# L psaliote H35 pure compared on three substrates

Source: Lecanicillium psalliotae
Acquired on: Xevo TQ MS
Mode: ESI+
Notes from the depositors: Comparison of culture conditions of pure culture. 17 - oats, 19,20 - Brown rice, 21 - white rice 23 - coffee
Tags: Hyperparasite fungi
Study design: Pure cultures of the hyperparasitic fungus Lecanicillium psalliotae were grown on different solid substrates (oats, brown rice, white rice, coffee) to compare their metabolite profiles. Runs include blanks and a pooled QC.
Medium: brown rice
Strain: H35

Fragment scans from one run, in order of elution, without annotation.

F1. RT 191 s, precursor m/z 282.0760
MZ: [130.0664, 157.0757, 185.0683, 203.0566, 227.0685, 238.8611, 239.0840, 241.0651, 243.0774, 254.1236, 254.1416, 255.1347, 265.1396, 267.0726]
relInt: [0.35, 0.76, 0.23, 0.17, 0.25, 0.22, 0.17, 0.21, 0.19, 1.00, 0.33, 0.25, 0.35, 0.20]

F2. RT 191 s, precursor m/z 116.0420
MZ: [89.0803, 91.0526, 94.0665]
relInt: [0.64, 1.00, 0.63]

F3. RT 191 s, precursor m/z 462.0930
MZ: [123.1166, 212.9299, 246.1278, 247.1338, 302.0316, 314.1698, 332.1658, 333.1695, 354.7701, 364.8519, 380.9055, 401.0775, 417.1154, 421.0746]
relInt: [0.58, 0.49, 0.50, 1.00, 0.47, 0.29, 0.65, 0.31, 0.31, 0.31, 0.26, 0.33, 0.26, 0.25]

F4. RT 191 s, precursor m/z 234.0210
MZ: [122.0575, 150.9663, 151.0320, 176.9530, 192.9966, 193.0091, 195.0204, 195.0582, 195.9303, 197.0369, 206.0805, 216.0244, 216.0650, 219.0678]
relInt: [0.26, 0.27, 0.27, 0.37, 0.43, 0.77, 0.34, 0.25, 0.83, 1.00, 0.41, 0.56, 0.40, 0.37]

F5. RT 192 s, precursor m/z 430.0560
MZ: [130.0698, 141.0598, 189.0320, 200.1288, 259.0907, 268.0807, 283.1064, 291.0681, 349.1954, 351.2113, 355.9957, 369.0923, 370.0564, 390.0925]
relInt: [0.42, 0.55, 0.91, 1.00, 0.51, 0.44, 0.76, 0.79, 0.43, 0.88, 0.49, 0.73, 0.43, 0.65]

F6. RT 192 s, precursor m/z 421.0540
MZ: [269.0914, 283.9544, 317.0615, 319.0875, 331.1994, 339.0229, 347.0615, 377.0912, 381.1042, 381.1975, 382.3385, 383.0906, 401.4749, 403.1141]
relInt: [0.66, 0.79, 0.69, 0.91, 0.68, 0.77, 0.71, 0.55, 0.61, 0.56, 1.00, 0.87, 0.61, 0.80]

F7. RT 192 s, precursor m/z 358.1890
MZ: [87.0434, 185.0952, 216.1247, 239.0855, 249.0347, 258.9065, 281.0812, 285.1668, 291.1978, 293.1050, 295.1542, 296.0665, 340.1935, 340.2416]
relInt: [0.52, 0.48, 1.00, 0.34, 0.91, 0.72, 0.36, 0.42, 0.34, 0.58, 0.38, 0.39, 0.39, 0.39]

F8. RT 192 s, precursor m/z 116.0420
MZ: [89.0423, 90.0432, 91.0547]
relInt: [1.00, 0.58, 0.58]

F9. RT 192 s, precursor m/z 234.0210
MZ: [132.9703, 176.9559, 188.0741, 191.0897, 193.0073, 193.0441, 194.9579, 195.0236, 195.0527, 195.0620, 195.9301, 197.0411, 215.0820, 218.1559]
relInt: [0.10, 0.30, 0.12, 0.14, 0.18, 0.10, 0.51, 0.26, 0.12, 0.17, 1.00, 0.47, 0.10, 0.16]

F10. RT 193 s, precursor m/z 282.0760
MZ: [172.8591, 185.0721, 190.0530, 195.0604, 199.9955, 225.0726, 239.0799, 242.0988, 243.0814, 254.1299, 264.0804, 265.1087, 265.1425, 267.0852]
relInt: [0.21, 0.20, 0.30, 0.22, 0.22, 0.35, 0.25, 1.00, 0.64, 0.16, 0.14, 0.13, 0.63, 0.24]

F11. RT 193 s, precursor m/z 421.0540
MZ: [259.0515, 286.9472, 290.0176, 297.1920, 300.9933, 302.1943, 304.0377, 313.8057, 322.8677, 370.0343, 379.0551, 379.1115, 403.2635, 406.1070]
relInt: [0.56, 0.61, 0.93, 0.82, 0.87, 0.88, 0.67, 0.82, 0.63, 0.70, 0.64, 0.86, 0.48, 1.00]

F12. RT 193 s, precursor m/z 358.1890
MZ: [149.1029, 197.0371, 223.0400, 253.0630, 263.0889, 275.0842, 281.0988, 293.0984, 303.0941, 311.1078, 340.0450, 341.0678, 343.1378, 344.0588]
relInt: [0.35, 0.34, 0.46, 0.46, 0.37, 0.40, 0.53, 0.73, 0.37, 1.00, 0.48, 0.39, 0.40, 0.37]

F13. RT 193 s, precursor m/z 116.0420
MZ: [90.0447]
relInt: [1.00]

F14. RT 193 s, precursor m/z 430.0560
MZ: [213.0733, 227.0877, 245.9989, 321.1968, 328.0748, 331.0693, 351.2080, 354.1203, 366.0980, 369.1236, 389.1442, 392.1467, 412.8883, 414.1081]
relInt: [0.26, 0.30, 0.45, 0.23, 0.42, 0.23, 1.00, 0.32, 0.30, 0.29, 0.28, 0.35, 0.23, 0.34]

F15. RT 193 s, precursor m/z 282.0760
MZ: [130.0645, 157.0762, 185.0723, 190.0523, 199.0651, 225.0264, 225.0800, 241.0653, 243.0092, 243.0828, 250.0224, 254.1290, 265.1073, 265.1417]
relInt: [0.47, 0.49, 0.64, 0.21, 0.17, 0.34, 0.33, 0.25, 0.14, 0.17, 0.14, 1.00, 0.20, 0.31]

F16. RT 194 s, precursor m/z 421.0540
MZ: [145.0321, 167.1128, 179.0614, 193.0732, 228.1470, 272.8736, 320.0656, 335.0266, 363.1501, 371.1276, 379.0667, 379.1423, 382.2607, 405.1845]
relInt: [0.19, 0.26, 0.21, 0.20, 0.18, 0.32, 0.21, 0.36, 0.22, 0.25, 0.21, 1.00, 0.28, 0.22]

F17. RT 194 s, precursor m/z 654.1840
MZ: [281.0083, 290.0326, 308.0949, 381.9551, 394.4872, 420.1188, 428.9490, 448.2684, 451.1104, 484.0844, 517.0429, 523.9360, 581.0433, 609.3650]
relInt: [0.29, 1.00, 0.40, 0.24, 0.22, 0.23, 0.31, 0.28, 0.24, 0.30, 0.27, 0.28, 0.23, 0.33]

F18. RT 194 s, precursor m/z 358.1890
MZ: [159.0816, 214.0183, 217.0415, 227.0624, 233.9823, 237.9086, 298.0305, 311.1012, 312.0978, 314.0449, 325.1912, 340.2409, 341.2021, 343.1313]
relInt: [0.43, 0.40, 0.37, 0.45, 0.36, 0.41, 0.54, 1.00, 0.50, 0.39, 0.38, 0.39, 0.45, 0.41]

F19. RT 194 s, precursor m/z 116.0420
MZ: [89.0351, 91.0531]
relInt: [1.00, 0.65]

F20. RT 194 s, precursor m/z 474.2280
MZ: [81.0707, 84.0813, 99.0458, 102.0925, 115.0383, 123.1173, 159.0648, 203.0559, 216.1239, 217.1277, 260.1136, 261.1121, 286.1251, 474.2340]
relInt: [0.05, 0.04, 0.06, 0.08, 0.05, 0.14, 0.15, 0.13, 0.76, 0.10, 1.00, 0.10, 0.06, 0.95]

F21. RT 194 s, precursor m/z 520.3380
MZ: [89.0608, 133.0868, 281.0316, 283.0699, 300.9587, 304.0787, 460.1466, 461.0265, 475.1263, 479.1005, 481.3390, 487.1600, 503.3002, 520.3303]
relInt: [0.81, 0.93, 0.69, 0.85, 0.62, 0.50, 0.57, 0.39, 0.60, 0.61, 0.51, 0.40, 1.00, 0.65]

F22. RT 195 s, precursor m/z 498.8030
MZ: [99.0497, 102.0909, 216.1223, 250.1478, 285.1870, 291.1958, 325.7216, 391.7493, 392.2420, 415.1007, 429.0785, 481.3239, 485.2881, 498.7986]
relInt: [0.37, 0.50, 0.63, 0.56, 0.63, 0.45, 0.41, 1.00, 0.39, 0.46, 0.36, 0.41, 0.60, 0.73]

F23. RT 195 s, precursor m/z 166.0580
MZ: [78.0498, 83.9309, 85.9486, 96.9595, 100.9590, 109.0535, 122.0526, 124.9586, 128.9473, 137.0678, 147.0255, 147.0859, 151.0624, 166.0549]
relInt: [0.29, 0.29, 0.26, 0.72, 0.84, 0.26, 0.59, 0.55, 0.34, 0.31, 0.74, 0.81, 0.27, 1.00]

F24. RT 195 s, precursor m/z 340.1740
MZ: [218.0345, 229.0245, 250.0765, 258.8579, 262.0305, 281.0718, 281.1190, 294.0053, 302.0212, 302.0988, 304.1906, 322.0782, 322.2008, 340.1789]
relInt: [0.37, 0.41, 0.36, 0.47, 0.65, 0.54, 0.40, 0.30, 0.74, 0.64, 0.62, 0.41, 1.00, 0.50]

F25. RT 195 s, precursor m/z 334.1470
MZ: [136.0633, 173.9956, 201.9976, 202.0744, 202.1056, 233.0686, 271.0334, 289.0493, 290.0512, 300.8599, 316.1738, 317.0921, 317.1769, 318.0670]
relInt: [1.00, 0.30, 0.43, 0.17, 0.30, 0.13, 0.26, 0.60, 0.21, 0.14, 0.63, 0.42, 0.29, 0.17]

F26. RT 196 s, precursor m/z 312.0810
MZ: [184.0072, 186.0005, 199.0501, 211.0042, 227.0849, 229.0195, 230.0138, 231.0174, 250.0440, 255.0761, 270.1222, 273.0897, 296.0927, 297.0757]
relInt: [0.23, 0.20, 0.11, 0.12, 0.12, 0.30, 1.00, 0.13, 0.11, 0.42, 0.19, 0.26, 0.14, 0.17]

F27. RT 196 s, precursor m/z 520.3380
MZ: [146.0589, 175.0655, 177.0600, 218.0845, 255.0795, 273.0899, 273.1022, 288.1100, 315.9431, 361.0881, 407.0777, 443.5101, 473.2625, 485.1896]
relInt: [0.32, 0.19, 0.22, 0.24, 0.47, 1.00, 0.25, 0.21, 0.19, 0.31, 0.32, 0.20, 0.20, 0.20]

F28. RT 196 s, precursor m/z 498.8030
MZ: [102.0934, 159.0658, 216.1238, 236.0565, 289.9969, 295.0743, 361.0021, 365.1054, 391.7451, 407.0785, 409.0415, 413.1165, 427.1122, 498.7983]
relInt: [0.38, 0.89, 0.68, 0.40, 0.37, 0.43, 0.44, 1.00, 0.49, 0.76, 0.39, 0.40, 0.37, 0.90]

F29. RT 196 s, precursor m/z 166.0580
MZ: [77.0392, 83.9307, 101.0376, 101.0470, 109.0495, 124.9602, 127.0425, 128.0505, 128.9473, 129.0541, 140.0477, 146.0629]
relInt: [0.03, 0.02, 0.04, 0.02, 0.04, 0.08, 0.05, 1.00, 0.02, 0.08, 0.04, 0.05]

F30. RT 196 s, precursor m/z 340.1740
MZ: [170.0612, 186.0235, 211.0035, 218.0347, 229.0159, 258.9931, 262.0289, 268.0375, 283.1010, 295.0768, 301.0722, 307.1619, 322.1016, 325.0846]
relInt: [0.27, 0.26, 0.58, 0.42, 0.94, 0.28, 1.00, 0.35, 0.27, 0.38, 0.69, 0.32, 0.29, 0.30]

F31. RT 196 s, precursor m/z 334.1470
MZ: [136.0614, 201.9951, 202.9971, 247.9927, 273.1216, 289.0997, 291.9849, 293.0748, 315.0717, 316.0763, 316.1775, 317.0856, 318.0827, 318.0966]
relInt: [0.39, 0.52, 0.12, 0.11, 0.12, 0.18, 0.11, 0.13, 0.38, 0.11, 0.28, 1.00, 0.20, 0.18]

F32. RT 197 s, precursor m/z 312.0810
MZ: [84.0799, 184.0031, 185.9993, 186.0233, 211.0067, 225.0698, 229.0143, 229.0270, 230.0104, 231.0140, 232.0289, 256.0125, 273.0992, 273.1268]
relInt: [0.09, 0.15, 0.07, 0.18, 0.25, 0.12, 0.15, 0.06, 1.00, 0.15, 0.20, 0.10, 0.15, 0.27]

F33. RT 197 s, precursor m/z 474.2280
MZ: [260.1147, 287.0839, 329.1133, 341.0947, 345.0243, 345.0475, 347.0520, 349.0669, 390.0400, 391.0333, 429.0625, 430.1049, 436.0481, 437.0410]
relInt: [0.74, 0.31, 0.30, 0.18, 0.51, 0.20, 0.33, 0.58, 0.18, 0.79, 0.38, 0.19, 0.32, 1.00]

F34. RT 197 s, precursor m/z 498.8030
MZ: [143.1283, 159.0678, 216.1251, 234.0333, 284.1760, 317.1214, 356.0644, 381.0396, 407.0844, 420.0456, 432.9993, 481.1994, 485.2880, 498.8036]
relInt: [0.36, 0.41, 0.51, 0.36, 0.36, 0.37, 0.45, 0.29, 0.66, 0.60, 0.30, 0.56, 0.34, 1.00]

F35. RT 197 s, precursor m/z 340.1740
MZ: [146.0599, 162.0508, 177.0530, 190.0493, 229.0114, 279.0846, 281.0967, 281.1106, 282.1093, 299.1179, 300.1104, 301.0760, 302.0605, 321.1716]
relInt: [0.10, 0.11, 0.31, 0.11, 0.12, 0.10, 0.44, 0.76, 0.15, 1.00, 0.14, 0.12, 0.11, 0.14]

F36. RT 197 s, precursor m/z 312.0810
MZ: [84.0821, 142.0445, 230.0132, 235.1005, 239.0390, 243.1356, 253.0667, 253.1129, 255.0813, 271.1227, 272.1307, 273.1253, 289.1343, 294.1399]
relInt: [0.06, 0.08, 0.10, 0.07, 0.06, 0.07, 0.04, 0.71, 0.04, 1.00, 0.10, 0.09, 0.05, 0.17]

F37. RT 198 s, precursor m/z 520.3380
MZ: [192.0655, 292.0427, 299.1239, 299.9644, 311.1521, 312.1200, 313.1548, 347.0986, 361.0739, 426.6668, 442.8001, 481.2999, 483.2446, 492.5662]
relInt: [0.38, 0.37, 0.29, 0.35, 0.33, 0.26, 0.39, 1.00, 0.33, 0.29, 0.30, 0.32, 0.51, 0.32]

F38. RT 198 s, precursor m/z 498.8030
MZ: [216.1228, 261.0237, 324.0711, 396.0093, 413.1379, 457.0953, 457.1193, 459.2803, 460.2217, 481.1915, 481.2221, 482.2166, 483.2227, 485.3004]
relInt: [1.00, 0.55, 0.90, 0.46, 0.60, 0.93, 0.68, 0.65, 0.46, 0.60, 0.98, 0.77, 0.44, 0.72]

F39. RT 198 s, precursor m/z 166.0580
MZ: [85.9476, 94.9436, 96.9630, 109.9736, 119.0834, 123.0458, 124.9584, 128.0506, 128.9516, 135.1094, 149.0222, 149.0531, 151.0371, 153.0390]
relInt: [0.19, 0.31, 0.66, 0.20, 0.24, 0.36, 0.41, 1.00, 0.97, 0.20, 0.27, 0.24, 0.23, 0.21]

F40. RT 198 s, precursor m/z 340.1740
MZ: [121.1037, 133.0702, 170.0402, 211.0550, 237.1112, 244.1525, 253.1141, 281.1092, 282.1060, 299.1181, 300.1215, 300.9932, 301.0675, 307.1594]
relInt: [0.04, 0.04, 0.07, 0.05, 0.04, 0.04, 0.12, 0.74, 0.14, 1.00, 0.12, 0.04, 0.04, 0.05]

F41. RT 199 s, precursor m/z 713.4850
MZ: [84.0807, 159.0665, 166.1616, 216.1234, 217.1263, 285.1814, 298.2018, 299.2065, 499.2846, 499.3035, 500.2956, 500.3184, 501.3064, 581.3809]
relInt: [0.14, 0.25, 0.18, 1.00, 0.11, 0.09, 0.43, 0.17, 0.17, 0.56, 0.10, 0.09, 0.07, 0.09]

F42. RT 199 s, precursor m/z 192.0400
MZ: [113.9640, 131.0506, 132.0583, 135.0439, 136.0557, 150.0915, 150.9665, 153.0172, 155.0269, 163.0784, 167.0584, 174.1517, 175.0392, 179.0386]
relInt: [1.00, 0.32, 0.27, 0.28, 0.22, 0.65, 0.22, 0.21, 0.44, 0.30, 0.23, 0.51, 0.36, 0.26]

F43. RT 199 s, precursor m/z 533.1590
MZ: [227.0539, 327.9587, 329.0842, 330.0818, 331.1432, 367.9855, 384.1608, 399.1486, 404.2607, 427.0075, 453.1458, 471.0766, 487.0640, 495.3000]
relInt: [0.42, 0.14, 1.00, 0.29, 0.15, 0.19, 0.13, 0.24, 0.17, 0.17, 0.12, 0.14, 0.17, 0.16]

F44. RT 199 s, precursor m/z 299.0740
MZ: [95.0867, 123.1184, 173.0383, 195.0572, 202.1123, 211.0525, 214.0062, 216.9490, 230.0532, 239.0508, 257.0611, 262.0330, 281.0583, 282.0475]
relInt: [0.23, 0.52, 0.25, 0.38, 0.33, 0.33, 0.46, 0.27, 0.24, 0.92, 1.00, 0.34, 0.55, 0.27]

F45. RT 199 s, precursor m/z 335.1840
MZ: [177.0486, 249.0812, 252.0027, 256.9747, 260.9063, 265.1078, 278.1306, 294.0066, 295.0563, 295.0774, 297.0544, 299.2064, 309.0828, 317.2099]
relInt: [0.66, 0.49, 0.47, 0.55, 0.37, 0.38, 0.41, 0.41, 0.36, 0.76, 0.79, 0.46, 1.00, 0.74]

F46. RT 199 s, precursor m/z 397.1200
MZ: [144.0473, 162.0542, 181.0496, 269.1377, 283.0628, 289.8695, 298.1644, 323.0927, 333.0736, 338.9976, 349.0638, 355.0402, 356.1530, 379.0748]
relInt: [0.29, 1.00, 0.27, 0.22, 0.74, 0.19, 0.22, 0.48, 0.23, 0.33, 0.25, 0.30, 0.18, 0.26]

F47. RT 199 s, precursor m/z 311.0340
MZ: [169.0742, 207.0962, 230.0206, 235.0463, 253.1103, 255.0580, 269.0977, 271.0446, 271.0896, 271.1245, 273.0322, 293.0333, 294.0796, 295.0618]
relInt: [0.16, 0.17, 0.15, 0.15, 0.27, 0.17, 0.24, 0.27, 0.30, 1.00, 0.15, 0.20, 0.19, 0.15]

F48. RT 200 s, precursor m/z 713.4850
MZ: [84.0821, 159.0592, 216.1098, 216.1252, 298.2040, 347.0810, 420.4579, 483.3811, 486.4795, 499.3094, 500.3196, 501.3087, 553.1439, 630.9210]
relInt: [0.19, 0.28, 0.47, 0.49, 1.00, 0.20, 0.23, 0.55, 0.21, 0.43, 0.27, 0.40, 0.32, 0.23]

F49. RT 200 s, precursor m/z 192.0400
MZ: [72.9373, 107.0505, 113.9624, 121.9742, 133.0588, 149.0625, 150.0333, 151.0292, 152.0338, 166.0043, 177.0401, 178.0255, 178.0858, 180.0956]
relInt: [0.07, 0.26, 0.35, 0.07, 0.09, 0.13, 0.10, 0.07, 0.11, 0.09, 0.10, 1.00, 0.14, 0.10]

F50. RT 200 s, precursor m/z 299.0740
MZ: [211.0770, 223.0949, 239.0524, 241.0595, 257.0559, 257.0693, 258.1349, 261.0345, 262.0324, 281.0583, 282.0606, 283.0613, 283.1137, 284.1352]
relInt: [0.24, 0.16, 0.14, 0.14, 0.20, 0.18, 0.17, 0.14, 0.17, 1.00, 0.21, 0.36, 0.18, 0.20]

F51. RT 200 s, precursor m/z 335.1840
MZ: [123.1148, 163.9875, 164.0719, 192.0926, 204.0343, 248.0637, 252.0591, 255.0078, 279.0810, 294.0988, 295.0746, 297.0661, 297.0985, 298.2029]
relInt: [0.52, 0.43, 0.47, 0.65, 0.53, 0.65, 0.49, 0.49, 0.68, 0.68, 1.00, 0.61, 0.93, 0.58]

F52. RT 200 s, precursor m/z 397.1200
MZ: [163.0378, 218.0364, 299.1598, 335.0746, 337.0646, 346.0226, 349.0873, 351.0894, 353.1115, 355.0349, 357.1199, 359.0027, 359.1332, 379.1260]
relInt: [0.58, 0.47, 0.84, 0.59, 0.83, 0.51, 0.48, 0.76, 0.52, 0.85, 0.49, 0.50, 0.50, 1.00]

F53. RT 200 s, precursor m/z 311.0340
MZ: [131.0619, 137.0639, 214.0782, 221.0407, 227.0855, 252.0860, 253.0363, 253.1127, 269.0962, 269.1115, 271.0623, 271.0821, 271.1176, 271.9927]
relInt: [0.51, 0.41, 0.55, 0.45, 0.95, 0.45, 0.76, 0.42, 0.88, 1.00, 0.42, 0.61, 0.85, 0.43]

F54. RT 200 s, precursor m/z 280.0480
MZ: [193.0574, 195.0627, 199.0536, 201.0461, 202.0499, 211.0773, 221.0049, 221.0301, 222.0101, 223.0530, 235.0182, 239.0535, 239.0871, 241.0674]
relInt: [0.10, 0.07, 0.07, 1.00, 0.13, 0.08, 0.10, 0.09, 0.16, 0.09, 0.07, 0.23, 0.09, 0.14]

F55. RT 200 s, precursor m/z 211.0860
MZ: [119.0515, 128.9562, 131.9311, 134.0363, 155.1629, 167.0667, 169.0435, 171.0261, 171.0581, 173.0344, 180.0889, 183.1481, 193.0487, 195.0209]
relInt: [0.21, 0.23, 1.00, 0.27, 0.30, 0.34, 0.29, 0.43, 0.39, 0.47, 0.22, 0.44, 0.49, 0.23]

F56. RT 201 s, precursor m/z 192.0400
MZ: [91.0599, 113.9647, 132.0601, 133.0250, 150.0262, 151.0338, 155.0259, 159.0742, 161.0214, 174.0544, 177.0182, 177.0546, 178.0273, 179.0266]
relInt: [0.04, 0.18, 0.04, 0.05, 0.06, 0.05, 0.05, 0.04, 0.11, 0.04, 0.04, 0.04, 1.00, 0.05]

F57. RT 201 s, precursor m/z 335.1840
MZ: [120.0946, 133.1056, 174.0578, 177.0597, 193.0029, 208.0051, 229.0134, 253.0357, 255.0333, 290.0459, 293.0518, 296.0794, 302.1157, 321.1449]
relInt: [0.75, 0.59, 0.77, 0.69, 0.69, 0.68, 0.49, 0.97, 0.70, 0.64, 1.00, 0.56, 0.52, 0.50]

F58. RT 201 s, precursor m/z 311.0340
MZ: [179.0172, 197.0804, 223.0856, 224.1036, 227.0838, 229.1054, 231.9884, 247.1006, 252.0815, 269.0587, 269.0941, 271.1207, 295.0436, 297.0787]
relInt: [0.64, 0.47, 0.48, 0.51, 0.72, 0.49, 0.47, 0.51, 0.47, 0.48, 1.00, 0.54, 0.51, 0.50]

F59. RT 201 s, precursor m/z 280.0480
MZ: [117.0363, 145.0287, 177.0551, 178.0594, 201.0451, 202.0515, 221.0003, 222.0037, 239.0498, 241.0644, 242.0968, 243.0820, 256.1436, 265.1413]
relInt: [0.13, 0.72, 0.86, 0.09, 1.00, 0.09, 0.10, 0.11, 0.11, 0.15, 0.07, 0.07, 0.14, 0.09]

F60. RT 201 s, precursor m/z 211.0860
MZ: [93.0660, 131.9300, 153.0514, 169.0346, 169.0468, 170.0405, 171.0206, 171.0311, 171.0584, 187.0551, 189.0311, 189.0738, 195.0341, 196.0639]
relInt: [0.16, 1.00, 0.42, 0.23, 0.44, 0.29, 0.31, 0.30, 0.58, 0.53, 0.25, 0.30, 0.16, 0.18]

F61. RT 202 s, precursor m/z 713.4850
MZ: [159.0661, 177.0542, 198.0760, 211.0238, 216.1247, 237.0837, 363.0697, 455.0556, 460.9897, 470.1288, 473.7174, 508.9965, 523.0665, 571.3145]
relInt: [0.58, 0.47, 0.73, 0.57, 0.69, 1.00, 0.52, 0.54, 0.50, 0.52, 0.45, 0.54, 0.55, 0.47]

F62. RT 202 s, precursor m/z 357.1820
MZ: [243.0883, 255.0587, 257.0363, 271.0671, 297.1141, 298.0732, 298.1115, 299.0665, 324.2153, 326.0720, 338.0959, 340.2448, 341.0920, 342.0536]
relInt: [0.46, 0.50, 0.42, 0.63, 0.60, 1.00, 0.61, 0.53, 0.43, 0.47, 0.47, 0.54, 0.48, 0.46]

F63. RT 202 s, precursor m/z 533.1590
MZ: [255.1097, 300.8606, 327.0832, 352.0357, 362.3744, 375.0413, 387.4351, 397.0347, 427.9692, 430.0945, 470.0642, 476.1148, 488.4472, 517.2104]
relInt: [0.72, 0.39, 0.39, 0.50, 0.36, 0.38, 0.35, 0.53, 1.00, 0.38, 0.42, 0.92, 0.43, 0.44]

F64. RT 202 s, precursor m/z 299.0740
MZ: [109.1051, 112.1171, 151.1503, 168.1748, 210.9978, 213.0631, 253.0956, 254.0772, 256.1516, 257.0942, 258.0129, 284.1353, 285.0638, 299.0771]
relInt: [0.17, 0.16, 0.36, 0.40, 0.19, 0.18, 0.16, 0.15, 0.25, 0.17, 0.19, 1.00, 0.16, 0.37]

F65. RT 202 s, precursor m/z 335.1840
MZ: [145.0292, 169.0135, 174.0533, 177.0537, 177.0717, 204.1239, 209.1205, 251.0959, 277.1043, 293.0883, 295.1127, 297.0893, 307.1654, 317.1683]
relInt: [0.44, 0.21, 0.22, 1.00, 0.21, 0.21, 0.26, 0.21, 0.30, 0.39, 0.43, 0.23, 0.78, 0.31]

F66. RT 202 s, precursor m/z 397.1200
MZ: [186.1119, 240.0963, 259.8429, 282.0759, 309.0700, 316.9044, 325.1301, 338.1061, 356.1433, 357.2087, 379.1263, 380.1880, 381.1076, 383.1483]
relInt: [0.68, 0.47, 0.68, 0.45, 0.43, 0.70, 0.43, 1.00, 0.47, 0.54, 0.42, 0.46, 0.50, 0.43]

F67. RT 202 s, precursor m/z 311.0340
MZ: [161.9222, 173.0899, 211.0065, 212.0112, 227.0872, 229.0149, 235.0436, 247.0294, 250.1378, 251.0526, 253.1108, 269.0996, 269.1318, 271.0684]
relInt: [0.13, 0.15, 1.00, 0.19, 0.24, 0.78, 0.13, 0.13, 0.19, 0.47, 0.14, 0.39, 0.17, 0.14]

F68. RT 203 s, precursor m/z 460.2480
MZ: [102.0927, 313.0705, 314.0718, 343.0826, 344.0872, 353.0995, 367.0793, 368.0890, 379.0825, 397.0909, 409.0913, 415.1127, 427.1010, 460.2533]
relInt: [0.42, 0.67, 0.08, 0.59, 0.09, 0.07, 0.51, 0.09, 0.11, 0.15, 0.25, 0.19, 0.25, 1.00]

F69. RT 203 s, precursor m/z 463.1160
MZ: [313.0719, 314.0762, 343.0809, 344.0848, 353.1048, 367.0818, 368.0852, 381.0954, 391.0814, 397.0927, 409.0889, 410.0942, 427.1053, 445.1197]
relInt: [1.00, 0.15, 0.74, 0.14, 0.10, 0.69, 0.10, 0.15, 0.11, 0.17, 0.24, 0.14, 0.30, 0.08]

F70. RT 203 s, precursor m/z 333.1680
MZ: [204.1270, 211.0089, 257.1879, 275.1975, 291.1177, 293.1322, 295.1102, 295.1346, 311.1462, 315.1463, 315.1931, 316.0746, 316.1628, 319.1163]
relInt: [0.07, 0.07, 0.06, 0.16, 1.00, 0.58, 0.08, 0.05, 0.07, 0.07, 0.11, 0.08, 0.08, 0.12]

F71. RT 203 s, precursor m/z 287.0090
MZ: [141.0518, 167.0288, 171.0199, 185.0390, 186.0459, 199.0543, 209.0405, 217.0665, 218.0705, 225.0658, 227.0499, 228.0520, 245.0605, 246.0638]
relInt: [0.03, 0.03, 0.04, 0.38, 0.07, 0.20, 0.10, 0.29, 0.03, 0.03, 0.91, 0.13, 1.00, 0.13]

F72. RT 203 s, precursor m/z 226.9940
MZ: [105.0681, 131.0485, 141.0500, 167.0292, 170.0557, 185.0411, 185.0954, 186.0567, 188.0746, 198.1400, 209.0276, 209.0491, 212.0824, 213.0442]
relInt: [0.39, 0.26, 0.81, 0.25, 0.66, 1.00, 0.28, 0.28, 0.30, 0.28, 0.26, 0.33, 0.27, 0.39]

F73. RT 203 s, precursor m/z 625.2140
MZ: [287.0743, 361.0920, 379.1002, 380.1011, 398.1099, 403.1099, 411.0185, 421.1102, 425.0772, 427.0580, 427.0793, 455.0021, 455.5546, 457.0152]
relInt: [0.14, 0.44, 1.00, 0.31, 0.07, 0.07, 0.07, 0.39, 0.15, 0.09, 0.10, 0.08, 0.09, 0.07]

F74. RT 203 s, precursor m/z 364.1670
MZ: [136.0631, 199.0569, 211.1335, 291.1168, 305.1098, 305.1331, 309.1141, 309.1307, 310.1581, 323.1441, 327.0812, 327.1372, 339.0839, 345.0959]
relInt: [1.00, 0.10, 0.08, 0.21, 0.11, 0.07, 0.11, 0.19, 0.07, 0.08, 0.10, 0.16, 0.11, 0.08]

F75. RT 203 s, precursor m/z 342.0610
MZ: [281.0988, 283.0737, 283.1142, 295.0700, 299.1042, 301.0818, 304.0785, 309.1189, 324.0885, 325.0760, 326.1584, 327.0663, 327.0843, 327.1349]
relInt: [0.53, 0.69, 1.00, 0.55, 0.55, 0.66, 0.70, 0.67, 0.69, 0.51, 0.48, 0.59, 0.96, 0.58]

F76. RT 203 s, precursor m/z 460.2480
MZ: [102.0925, 287.0632, 313.0706, 343.0806, 367.0815, 391.0842, 397.0861, 397.1039, 409.0902, 415.1109, 416.1110, 427.0942, 443.1055, 460.2542]
relInt: [0.26, 0.13, 0.47, 0.66, 0.55, 0.15, 0.15, 0.14, 0.30, 1.00, 0.12, 0.14, 0.15, 0.44]

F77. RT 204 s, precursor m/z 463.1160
MZ: [163.0492, 213.0437, 313.0739, 343.0834, 344.0825, 367.0771, 384.1196, 391.0797, 405.0721, 409.0880, 416.1161, 425.0686, 427.1064, 445.1644]
relInt: [0.17, 0.14, 0.74, 0.50, 0.22, 0.37, 0.16, 0.21, 0.18, 0.25, 0.19, 1.00, 0.21, 0.28]

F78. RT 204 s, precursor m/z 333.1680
MZ: [145.0776, 253.9914, 275.2018, 291.1160, 292.1227, 293.0903, 293.1310, 295.1086, 315.1533, 315.1979, 316.1487, 317.0905, 317.1727, 333.1727]
relInt: [0.17, 0.22, 0.30, 0.82, 0.45, 0.26, 1.00, 0.25, 0.16, 0.20, 0.35, 0.46, 0.16, 0.16]

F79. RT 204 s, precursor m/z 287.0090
MZ: [171.0208, 185.0399, 186.0370, 199.0555, 209.0419, 217.0662, 227.0512, 227.0809, 228.0546, 245.0609, 245.9944, 246.0603, 247.0609, 248.0470]
relInt: [0.14, 0.64, 0.10, 0.31, 0.08, 0.37, 0.98, 0.10, 0.14, 1.00, 0.09, 0.14, 0.11, 0.10]

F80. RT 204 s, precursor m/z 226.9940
MZ: [139.9994, 140.9533, 141.0528, 171.1103, 172.0446, 173.0511, 185.0382, 186.1017, 186.9608, 189.0082, 190.0202, 190.0495, 202.0949, 211.0549]
relInt: [0.30, 0.18, 0.48, 0.48, 0.16, 0.20, 0.75, 0.15, 0.20, 0.58, 1.00, 0.26, 0.15, 0.20]

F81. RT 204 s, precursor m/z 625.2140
MZ: [287.0723, 289.0046, 355.0371, 361.0883, 379.0995, 380.1045, 399.1563, 415.1090, 421.1080, 490.0354, 581.1598, 584.0538, 606.0016, 609.1926]
relInt: [0.05, 0.04, 0.05, 0.26, 1.00, 0.20, 0.06, 0.07, 0.12, 0.04, 0.04, 0.07, 0.04, 0.04]

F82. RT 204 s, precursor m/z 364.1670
MZ: [136.0640, 277.0674, 305.0631, 317.0923, 327.0794, 327.1070, 327.1224, 328.0851, 329.0771, 329.1072, 345.0900, 346.0955, 347.1040, 348.1309]
relInt: [0.20, 0.12, 0.10, 0.15, 1.00, 0.19, 0.15, 0.22, 0.11, 0.08, 0.41, 0.08, 0.11, 0.10]

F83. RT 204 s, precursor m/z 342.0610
MZ: [174.9853, 181.0443, 216.0125, 259.0737, 259.9997, 299.0864, 301.0671, 301.0822, 303.0473, 303.0789, 317.0829, 325.0554, 325.0721, 327.0784]
relInt: [0.27, 0.06, 0.28, 0.08, 0.34, 0.07, 0.14, 0.12, 0.06, 0.09, 0.06, 0.09, 0.07, 1.00]

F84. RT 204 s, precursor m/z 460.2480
MZ: [119.0505, 147.0452, 191.9861, 219.9832, 282.0338, 292.0149, 310.0315, 364.0006, 382.0126, 405.0748, 441.0297, 442.1555, 445.1558, 460.2465]
relInt: [0.28, 0.79, 0.28, 0.18, 0.22, 0.15, 0.42, 0.50, 1.00, 0.13, 0.18, 0.13, 0.24, 0.20]

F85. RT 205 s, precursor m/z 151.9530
MZ: [72.9343, 77.9936, 97.0774, 99.0429, 113.9627, 115.0584, 115.9698, 116.9604, 122.0076, 127.0424, 133.0167, 135.0013, 135.0440, 136.0409]
relInt: [0.22, 0.07, 0.14, 0.09, 1.00, 0.09, 0.09, 0.16, 0.07, 0.14, 0.59, 0.09, 0.10, 0.14]

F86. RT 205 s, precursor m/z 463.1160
MZ: [119.0488, 147.0446, 148.0488, 191.9861, 219.9815, 264.0237, 310.0211, 310.0348, 320.0112, 364.0102, 365.0081, 382.0129, 383.0132, 399.1509]
relInt: [0.16, 1.00, 0.23, 0.42, 0.57, 0.16, 0.27, 0.17, 0.19, 0.67, 0.19, 0.80, 0.20, 0.16]

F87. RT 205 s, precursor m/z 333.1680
MZ: [147.0464, 221.0092, 251.1263, 288.0894, 289.1024, 291.0613, 293.0061, 299.1129, 306.0743, 314.1904, 315.0905, 317.0976, 317.1658, 319.0976]
relInt: [0.21, 0.34, 0.36, 0.33, 0.23, 0.24, 0.18, 0.16, 0.19, 0.18, 0.19, 1.00, 0.21, 0.19]

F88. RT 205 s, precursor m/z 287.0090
MZ: [185.0421, 200.9929, 202.9809, 206.9176, 227.0524, 227.0825, 245.0579, 246.0133, 247.1021, 248.0464, 249.0299, 251.0521, 259.0995, 260.1280]
relInt: [0.72, 0.50, 0.69, 0.49, 0.82, 0.60, 0.82, 0.57, 1.00, 0.99, 0.82, 0.54, 0.65, 0.47]

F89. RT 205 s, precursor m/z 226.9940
MZ: [143.9762, 148.9089, 152.0723, 168.0945, 171.0819, 183.1131, 186.0089, 187.0889, 188.0307, 189.0086, 190.0249, 191.0241, 211.0586, 213.9738]
relInt: [0.35, 0.32, 0.32, 0.35, 0.43, 0.36, 0.56, 0.32, 0.33, 0.64, 1.00, 0.39, 0.40, 0.37]

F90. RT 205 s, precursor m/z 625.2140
MZ: [146.0313, 147.0466, 169.0108, 177.0537, 368.0070, 379.0985, 403.0862, 403.1017, 404.0974, 420.3529, 421.1102, 422.1141, 461.0978, 522.1627]
relInt: [0.04, 0.05, 0.05, 0.05, 0.04, 0.15, 0.06, 0.18, 0.05, 0.04, 1.00, 0.25, 0.04, 0.04]

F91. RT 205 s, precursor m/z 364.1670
MZ: [136.0621, 147.0437, 280.0029, 317.0933, 319.0899, 327.0791, 329.0976, 345.0960, 345.1562, 347.0927, 347.1134, 348.1348, 349.1132, 349.1391]
relInt: [0.14, 0.19, 0.15, 0.63, 0.19, 0.45, 1.00, 0.19, 0.17, 0.21, 0.45, 0.48, 0.13, 0.25]
